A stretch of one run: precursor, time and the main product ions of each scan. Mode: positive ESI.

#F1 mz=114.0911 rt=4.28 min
mass I(rel)
93.0245 149
114.0909 1000

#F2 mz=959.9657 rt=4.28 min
mass I(rel)
257.1151 383
265.1429 517
308.0084 342
334.8080 417
357.0833 258
392.7212 50
397.1262 442
452.3972 425
480.8485 283
550.8250 375
554.1614 408
608.9875 500
614.6030 208
614.8149 258
622.9604 342
641.9029 367
703.7354 200
716.1089 217
719.0592 167
805.6185 225
824.8835 217
843.2673 133
854.2775 308
900.9647 458
948.1407 308
958.0035 458
959.9673 1000

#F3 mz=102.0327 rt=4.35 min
mass I(rel)
79.0194 576
84.9584 448
88.0234 1000
97.0260 392

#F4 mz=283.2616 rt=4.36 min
mass I(rel)
85.0977 727
104.0516 939
109.0959 424
121.0296 530
123.0766 742
128.0215 727
130.0335 924
139.0493 1000
158.9934 667
163.1107 758
181.0841 485
195.0041 652
195.2457 970
204.8843 500
223.0968 939
224.9893 955
227.0696 379
231.0199 773
239.0321 803
247.2403 621
253.1709 545
265.2592 712
281.2085 515

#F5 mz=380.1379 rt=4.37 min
mass I(rel)
105.0334 404
121.0267 1000
139.0453 421
140.9869 351
157.0865 292
161.0631 298
170.9959 322
176.9849 327
181.0888 614
190.0445 327
193.0822 374
194.9960 380
199.1008 409
203.0679 251
212.9630 240
213.0020 257
218.0069 140
220.1461 351
221.0750 363
232.0817 263
249.0284 386
259.0278 374
290.9526 246
291.1832 105
296.0169 438
299.0982 322
300.1046 187
301.0421 117
308.1093 637
313.1970 310
333.0312 211
339.9600 269
341.2407 251
352.0443 298
375.0651 450
378.2638 275

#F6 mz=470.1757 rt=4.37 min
mass I(rel)
121.0262 297
133.0867 217
137.1328 175
139.0381 581
176.9852 416
182.0860 220
213.0060 343
235.0257 161
240.1953 185
264.9744 150
299.1016 1000
300.1080 234
301.0490 168
301.2111 203
303.6762 199
308.1089 168
315.2267 203
317.9256 143
321.1274 206
351.0342 185
362.0589 248
367.0160 150
369.1978 185
373.1888 147
375.0229 150
375.0727 140
376.0670 164
379.1962 147
380.1340 185
393.0821 294
395.0960 234
411.0966 147
419.1611 182
427.9288 206
429.9998 196
431.1384 206

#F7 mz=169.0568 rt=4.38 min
mass I(rel)
115.9552 690
133.1051 789
150.0508 831
151.1218 1000
169.0543 521

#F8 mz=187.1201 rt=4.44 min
mass I(rel)
96.9967 385
103.0482 259
127.0943 349
129.1578 253
155.9747 313
156.0343 271
163.1163 307
167.8005 36
171.9357 120
187.1194 1000

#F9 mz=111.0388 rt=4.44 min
mass I(rel)
89.0264 533
97.0319 674
99.0120 1000
100.0274 739
106.0321 739
109.0399 250

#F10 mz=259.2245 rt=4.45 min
mass I(rel)
80.9695 445
93.0647 437
103.0805 378
134.1048 445
157.9673 361
161.1338 386
162.0031 471
163.0727 428
165.1610 521
183.1745 571
188.1174 277
189.1273 1000
201.1595 529
201.1837 916
206.0328 319
225.1415 311
236.0418 336
240.0876 504
241.1917 563
249.0568 529
257.2489 252

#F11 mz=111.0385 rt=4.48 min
mass I(rel)
79.0173 361
81.9366 408
82.9928 237
88.0237 793
89.0020 349
90.1158 278
96.0080 503
97.0288 829
99.0123 1000
100.0294 485
100.0712 243

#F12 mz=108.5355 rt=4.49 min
mass I(rel)
87.0046 371
97.5143 262
98.5121 1000

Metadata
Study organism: Homo sapiens
Acquired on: maXis
Preparation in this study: Products extracted in 50:50 ethanol/water, dried, resuspended with internal standards (fluconazole, amitriptyline); UPLC C18 column, maXis Q-TOF, positive ESI, data-dependent MS/MS, m/z 80-2000.
Material: personal beauty product
Method: UPLC-Q-TOF maXis positive mode
Dataset: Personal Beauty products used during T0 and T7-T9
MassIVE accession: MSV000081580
